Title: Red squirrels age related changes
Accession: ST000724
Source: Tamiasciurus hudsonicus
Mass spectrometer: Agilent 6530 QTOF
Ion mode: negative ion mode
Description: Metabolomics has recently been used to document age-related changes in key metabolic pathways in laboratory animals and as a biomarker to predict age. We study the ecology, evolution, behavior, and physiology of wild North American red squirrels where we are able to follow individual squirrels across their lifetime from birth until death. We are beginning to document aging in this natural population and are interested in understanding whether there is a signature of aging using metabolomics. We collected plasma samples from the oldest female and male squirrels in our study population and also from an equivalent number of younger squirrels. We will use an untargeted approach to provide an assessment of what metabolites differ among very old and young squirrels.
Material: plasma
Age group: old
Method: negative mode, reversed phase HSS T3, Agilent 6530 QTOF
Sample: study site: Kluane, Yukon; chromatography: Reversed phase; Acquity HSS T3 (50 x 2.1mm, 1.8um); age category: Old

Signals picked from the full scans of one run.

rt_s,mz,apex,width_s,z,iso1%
1181,496.273,2.0e3,11,-,-
1182,289.123,1.6e3,33,-,-
1183,345.184,2.5e3,10,1,23
1184,310.210,5.4e3,9,-,-
1184,377.200,2.6e3,8,1,22
1184,620.321,1.6e3,6,1,44
1184,317.212,6.2e3,5,1,25
1184,385.203,1.8e3,4,1,35
1184,331.193,1.5e3,5,1,26
1185,604.328,6.4e3,5,1,35
1186,271.835,1.9e3,19,-,-
1186,233.862,1.7e3,33,-,-
1186,242.948,2.0e3,7,-,-
1187,523.328,4.0e3,5,1,36
1187,513.298,1.5e3,5,1,48
1187,243.196,4.9e3,4,1,20
1187,279.123,1.6e3,3,-,-
1187,315.198,1.2e3,5,-,-
1188,139.112,4.4e3,5,1,14
1188,211.133,5.1e3,5,1,15
1189,375.205,3.9e3,9,-,-
1189,248.961,1.6e3,26,-,-
1189,235.857,1.3e3,13,-,-
1191,269.839,2.0e3,27,-,-
1191,215.869,1.9e3,30,-,-
1191,532.304,1.3e3,5,1,36
1191,401.196,1.3e3,6,-,-
1191,245.068,1.2e3,29,-,-
1191,233.154,5.4e3,5,1,21
1191,341.233,2.7e3,4,-,-
1191,229.146,2.6e3,4,-,-
1191,297.125,1.3e3,5,-,-
1192,307.154,2.5e3,5,-,-
1192,417.321,2.0e3,5,-,-
1192,646.300,1.9e3,6,1,29
1192,297.128,1.5e3,4,-,-
1192,568.282,3.1e3,7,1,33
1192,217.866,1.5e3,31,-,-
1193,604.328,7.7e3,5,1,31
1193,395.208,2.1e3,12,1,27
1193,209.834,1.6e3,31,-,-
1193,622.335,1.3e3,4,-,-
1193,626.312,1.3e3,4,1,37
1194,379.213,1.9e3,9,-,-
1194,265.853,1.3e3,13,-,-
1195,341.231,2.3e3,5,-,-
1195,465.213,1.5e3,4,1,29
1196,375.217,6.6e3,5,1,18
1196,267.196,3.2e3,5,1,20
1196,465.217,1.3e3,7,1,32
1197,490.258,1.4e3,6,1,45
1197,136.894,1.4e3,4,-,-
1197,241.180,1.3e3,4,-,-
1197,433.259,5.3e3,5,1,33
1197,343.983,2.1e3,5,-,-
1197,345.978,1.8e3,4,1,24
1198,621.365,3.3e3,4,-,-
1198,302.039,2.0e3,4,-,-
1198,283.065,1.8e3,4,-,-
1198,312.065,1.4e3,7,-,-
1198,277.179,7.9e3,4,1,20
1198,183.139,5.2e3,5,1,12
1198,483.243,3.0e3,14,1,34
1198,251.128,1.9e3,7,-,-
1198,349.226,1.3e3,4,-,-
1199,570.298,3.3e3,5,-,-
1199,602.312,2.7e3,5,1,37
1199,572.302,1.3e3,5,-,-
1199,134.864,1.6e3,18,-,-
1200,596.321,4.0e3,6,1,33
1200,663.484,3.7e3,4,1,49
1200,648.316,1.6e3,5,-,-
1200,642.177,2.5e3,6,-,-
1200,415.197,2.2e3,4,-,-
1201,827.553,3.2e3,4,1,49
1201,542.333,2.3e3,6,1,40
1201,604.203,4.8e3,6,1,43
1201,651.485,3.4e3,4,1,43
1201,807.563,2.0e3,4,1,69
1201,611.291,2.0e3,6,1,50
1202,327.217,4.8e3,6,1,27
1202,640.182,2.8e3,5,1,36
1202,516.514,1.5e3,3,-,-
1202,624.262,2.1e3,6,1,56
1202,614.239,1.6e3,6,1,47
1203,791.566,1.8e3,6,1,45
1203,413.220,1.5e3,5,-,-
1204,492.272,1.6e3,5,1,36
1204,134.864,1.6e3,8,-,-
1204,496.272,1.8e3,12,1,42
1204,495.261,1.7e3,7,-,-
1204,136.891,1.4e3,21,-,-
1206,568.280,2.6e3,11,-,-
1207,578.310,7.4e3,5,1,30
1207,789.553,1.3e3,4,1,42
1207,397.224,2.1e3,4,1,24
1207,445.183,2.0e3,5,1,24
1207,439.162,1.3e3,5,-,-
1208,367.166,3.6e3,5,1,20
1208,472.051,3.0e3,5,1,22
1208,428.108,2.0e3,3,-,-
1208,466.099,1.4e3,5,-,-
1208,470.051,2.6e3,10,-,-
1208,409.133,1.7e3,5,1,44
1208,830.486,1.5e3,9,1,54
1209,581.330,2.0e3,4,-,-
1209,567.281,5.5e3,10,-,-
1210,257.819,2.4e3,38,-,-
1210,203.885,1.3e3,15,-,-
1210,556.249,5.3e3,11,1,31
1210,634.264,2.8e3,11,1,39
1210,628.250,2.0e3,6,1,44
1210,624.235,1.4e3,8,1,41
1211,205.840,4.0e3,59,-,-
1211,628.247,2.1e3,7,-,-
1211,217.865,1.6e3,43,-,-
1212,437.218,5.9e3,6,1,28
1212,257.175,5.0e3,5,1,21
1212,162.838,2.7e3,35,-,-
1212,341.233,2.0e3,10,-,-
1213,209.118,2.9e3,4,-,-
1213,371.197,2.9e3,5,-,-
1213,437.087,1.5e3,5,-,-
1214,391.285,7.0e3,5,1,28
1214,403.213,2.6e3,6,1,25
1214,409.139,1.9e3,4,-,-
1214,439.160,1.7e3,3,-,-
1214,832.501,1.3e3,5,1,35
1214,430.118,1.4e3,4,-,-
1215,436.089,3.1e3,6,-,-
1215,369.177,3.1e3,5,1,22
1215,381.228,1.4e3,9,-,-
1215,379.211,5.6e3,5,1,26
1215,447.197,1.4e3,4,-,-
1215,267.196,1.4e3,8,-,-
1216,219.848,1.5e3,35,-,-
1216,373.201,3.4e3,6,1,26
1216,160.842,2.7e3,50,-,-
1216,289.123,1.6e3,65,-,-
1216,279.868,1.4e3,12,-,-
1216,136.891,1.4e3,4,-,-
1217,287.612,1.4e3,63,-,-
1217,580.325,5.9e3,5,1,44
1217,243.196,2.5e3,5,-,-
1217,570.297,1.4e3,6,-,-
1217,471.256,1.3e3,4,1,37
1218,125.873,1.2e3,9,-,-
1218,235.858,1.2e3,52,-,-
1218,604.325,2.3e3,5,1,38
1219,119.908,2.2e3,71,-,-
1219,265.853,1.3e3,27,-,-
1219,609.364,1.7e3,17,-,-
1220,379.216,2.5e3,4,1,23
1220,413.232,2.4e3,3,1,31
1220,215.165,1.9e3,6,-,-
1220,596.321,3.2e3,8,-,-
1221,454.296,2.0e3,7,1,39
1221,283.191,1.9e3,5,-,-
1221,215.869,1.7e3,23,-,-
1221,679.367,1.4e3,4,-,-
1221,279.867,1.7e3,54,-,-
1222,242.946,2.1e3,21,-,-
1222,178.975,1.3e3,41,-,-
1222,246.075,1.8e3,55,2,27
1222,490.273,1.4e3,7,1,37
1223,413.239,2.3e3,3,-,-
1223,397.223,3.9e3,5,1,29
1223,314.241,1.4e3,9,-,-
1223,447.258,1.3e3,6,-,-
1224,453.211,2.7e3,5,1,27
1224,195.138,1.6e3,5,-,-
1224,165.894,1.2e3,38,-,-
1225,341.230,2.2e3,6,1,28
1225,443.184,1.8e3,5,-,-
1225,269.839,1.7e3,41,-,-
1225,449.218,4.5e3,4,1,23
1225,665.390,1.9e3,6,1,44
1226,349.236,4.1e3,12,-,-
1226,271.191,3.8e3,5,1,22
1226,391.282,1.4e3,5,-,-
1226,215.869,1.7e3,10,-,-
1226,134.864,1.5e3,8,-,-
1226,280.623,1.5e3,24,-,-
1227,221.154,6.1e3,5,1,17
1227,257.131,2.4e3,6,-,-
1227,675.410,2.3e3,4,1,47
1227,233.861,1.8e3,62,-,-
1227,136.893,1.5e3,9,-,-
1228,315.198,3.2e3,5,1,25
1229,485.257,2.4e3,15,-,-
1229,239.166,2.2e3,4,-,-
1230,831.415,5.0e3,5,1,45
1230,475.307,4.4e3,5,1,35
1231,433.201,1.6e3,2,-,-
1232,279.197,5.1e3,5,1,21
1232,465.212,4.7e3,5,1,26
1232,612.320,3.6e3,5,1,31
1232,455.184,1.8e3,4,1,29
1234,405.228,2.7e3,5,1,28
1234,531.299,1.3e3,16,-,-
1235,604.326,3.7e3,5,1,33
1236,407.279,3.0e3,5,1,33
1236,241.180,2.2e3,6,-,-
1236,385.201,6.0e3,5,1,25
1236,667.406,5.6e3,5,1,45
1236,163.897,2.7e3,102,-,-
1236,390.222,1.5e3,6,-,-
1237,623.379,3.0e3,5,1,27
1237,453.192,2.0e3,5,-,-
1237,375.173,1.5e3,3,1,25
1237,570.299,1.5e3,9,-,-
1237,447.173,1.5e3,6,-,-
1237,413.206,1.3e3,5,1,34
1237,213.149,3.3e3,4,1,13
1238,243.196,2.2e3,5,-,-
1238,341.233,1.5e3,5,-,-
1240,393.183,2.1e3,5,1,30
1240,516.273,1.4e3,5,1,36
1240,471.200,1.5e3,5,-,-
1241,403.211,5.8e3,5,1,26
1241,371.200,4.5e3,5,1,28
1241,315.199,4.5e3,5,-,-
1241,209.118,1.4e3,5,-,-
1242,391.285,5.7e3,4,1,25
1242,377.196,1.7e3,6,-,-
1242,242.946,1.6e3,6,-,-
1243,811.449,3.0e3,5,1,41
1244,288.620,4.8e3,192,-,-
1244,311.217,1.3e3,12,-,-
1245,367.246,2.3e3,8,1,26
1245,242.943,1.9e3,4,-,-
1245,377.200,1.9e3,5,1,30
1246,145.928,1.3e3,20,-,-
1247,582.340,3.1e3,11,1,34
1247,207.174,1.8e3,4,-,-
1247,251.165,2.5e3,5,1,22
1247,381.230,2.5e3,6,1,28
1248,325.236,1.6e3,4,-,-
1249,373.223,6.5e3,5,1,21
1249,383.186,1.9e3,6,-,-
1249,580.326,4.7e3,6,1,38
1250,215.871,1.5e3,5,-,-
1250,444.334,2.5e3,5,-,-
1250,257.212,2.1e3,4,1,17
1251,417.227,3.5e3,5,1,26
1251,253.181,3.5e3,5,-,-
1251,604.326,1.3e3,4,-,-
1252,269.212,2.2e3,11,-,-
1252,604.331,1.3e3,4,-,-
1253,102.956,2.6e3,57,-,-
1253,175.021,2.0e3,16,-,-
1253,425.198,1.3e3,5,-,-
1253,457.209,1.3e3,9,-,-
1254,174.955,7.5e3,144,-,-
1254,365.230,1.3e3,8,-,-
1255,313.238,3.3e3,14,-,-
1256,383.176,1.7e3,4,-,-
1257,164.926,2.2e3,59,-,-
1257,242.944,2.1e3,48,-,-
1257,582.341,1.5e3,7,-,-
1258,454.256,1.3e3,5,-,-
1258,481.272,1.5e3,5,1,42
1259,329.233,2.2e3,5,1,25
1260,309.174,2.3e3,4,-,-
1260,301.157,1.4e3,17,-,-
1261,811.449,2.3e3,4,1,54
1261,381.171,2.0e3,5,-,-
1261,373.222,2.5e3,5,1,28
1262,381.221,1.2e3,3,-,-
1263,134.864,1.4e3,6,-,-
1263,527.350,2.2e3,5,1,40
1264,537.380,4.2e3,4,1,40
1264,580.326,2.4e3,4,1,36
1264,367.248,1.9e3,6,-,-
1265,361.223,4.2e3,5,1,20
1265,621.365,2.4e3,4,1,40
1265,602.310,2.2e3,4,1,39
1266,376.225,6.7e3,5,-,-
1266,651.410,1.8e3,5,1,48
1266,473.274,1.6e3,5,1,36
1267,379.251,1.8e3,4,-,-
1267,913.474,1.7e3,3,1,39
1267,335.223,5.8e3,5,1,26
1267,129.936,1.8e3,62,-,-
1267,403.219,1.4e3,5,-,-
1267,145.927,1.2e3,18,-,-
1268,173.926,2.0e3,54,-,-
1269,293.211,1.7e3,9,1,27
1270,623.380,2.9e3,4,1,44
1270,484.219,1.5e3,4,-,-
1271,400.238,3.1e3,5,-,-
1271,295.228,4.5e3,5,1,23
1272,363.217,2.6e3,5,1,32
1272,610.303,2.4e3,4,1,39
1272,421.260,1.8e3,6,-,-
1273,385.200,6.2e3,5,1,27
1273,363.220,2.8e3,6,1,31
1273,635.426,2.3e3,3,-,-
1273,375.215,6.7e3,4,-,-
1274,310.210,3.3e3,4,-,-
1274,331.198,1.5e3,2,-,-
1274,395.203,1.3e3,5,-,-
1274,595.381,2.7e3,6,1,42
1274,477.322,2.2e3,5,1,27
1275,807.417,4.7e3,4,1,49
1275,595.386,2.7e3,3,1,43
1275,297.154,1.6e3,4,-,-
1275,305.181,2.2e3,5,-,-
1276,313.237,4.7e3,6,-,-
1276,458.313,2.7e3,5,-,-
1276,349.230,1.6e3,13,-,-
1276,593.370,5.3e3,9,1,42
1276,241.180,2.1e3,4,-,-
1276,677.426,1.5e3,4,1,47
1277,584.357,3.0e3,5,1,31
1277,383.242,2.7e3,4,1,21
1277,351.231,3.8e3,5,1,23
1277,307.190,2.9e3,4,1,24
1278,333.206,3.7e3,4,1,22
1278,373.212,1.5e3,4,-,-
1278,230.182,1.4e3,4,-,-
1279,455.249,2.0e3,15,1,33
1279,387.308,1.8e3,5,-,-
1279,136.892,1.7e3,45,-,-
1279,369.261,1.5e3,3,-,-
1280,415.316,1.4e3,5,-,-
1281,693.420,2.7e3,3,1,42
1281,823.450,1.3e3,5,1,61
1281,389.270,5.7e3,4,1,26
1281,269.212,5.5e3,12,1,20
1282,395.201,2.5e3,4,1,26
1282,853.460,3.2e3,4,1,51
1282,248.961,1.9e3,87,-,-
1282,701.387,1.8e3,4,-,-
1283,486.262,5.2e3,12,-,-
1283,205.840,1.7e3,18,-,-
1283,407.247,4.4e3,4,1,30
1283,293.212,3.8e3,4,1,20
1284,333.136,1.7e3,16,-,-
1284,323.221,1.3e3,4,-,-
1284,512.301,5.2e3,4,1,31
1284,197.155,2.3e3,3,1,16
1285,536.301,2.5e3,5,1,36
1285,129.937,1.9e3,34,-,-
1285,582.342,3.2e3,4,1,42
1286,248.958,1.9e3,4,-,-
1287,267.195,6.4e3,4,1,19
1287,593.370,6.2e3,4,1,42
1287,269.212,5.4e3,4,-,-
1287,651.411,5.6e3,4,1,40
1287,363.217,2.4e3,4,-,-
1287,207.836,1.5e3,19,-,-
1288,524.299,4.0e3,4,-,-
1288,525.315,1.7e3,5,1,33
1288,487.264,2.9e3,10,-,-
1289,397.224,4.3e3,4,2,41
1289,795.454,3.9e3,4,1,46
1289,349.238,3.1e3,6,1,22
1289,701.387,2.8e3,4,1,41
1289,691.360,1.5e3,4,1,48
1289,501.300,2.1e3,3,-,-
1289,480.281,1.8e3,12,1,43
1290,333.205,3.3e3,5,1,21
1290,132.939,1.3e3,12,-,-
1290,595.379,1.3e3,9,1,44
1291,319.225,1.3e3,9,-,-
1291,637.360,2.6e3,4,1,50
1292,451.306,3.6e3,6,1,35
1292,283.228,3.1e3,5,1,20
1292,387.238,1.6e3,4,-,-
1292,385.201,1.5e3,4,-,-
1292,435.272,1.5e3,3,-,-
1292,335.221,1.5e3,5,-,-
1292,394.257,2.2e3,4,1,36
1292,307.203,1.9e3,6,1,23
1292,387.233,1.7e3,5,-,-
1293,317.211,4.6e3,5,1,24
1293,775.390,2.1e3,7,1,54
1293,276.161,1.8e3,4,-,-
1293,378.272,1.4e3,13,-,-
1293,383.186,4.4e3,3,1,29
1294,269.212,5.2e3,4,1,29
1294,347.205,2.2e3,4,1,33
1294,906.535,1.7e3,8,1,53
1294,379.213,2.7e3,2,-,-
1295,467.294,3.3e3,4,1,34
1295,364.217,2.4e3,3,-,-
1295,395.160,2.2e3,5,-,-
1295,420.094,2.2e3,5,-,-
1295,414.125,1.5e3,5,-,-
1295,524.306,1.3e3,4,-,-
1295,425.186,1.3e3,11,-,-
1295,421.168,1.3e3,2,-,-
1295,611.417,1.2e3,2,-,-
1296,477.321,4.2e3,4,1,36
1296,353.187,4.1e3,4,1,27
1296,397.224,3.5e3,5,2,54
1296,795.451,3.0e3,4,1,44
1296,429.195,1.9e3,4,-,-
1296,423.167,1.9e3,5,-,-
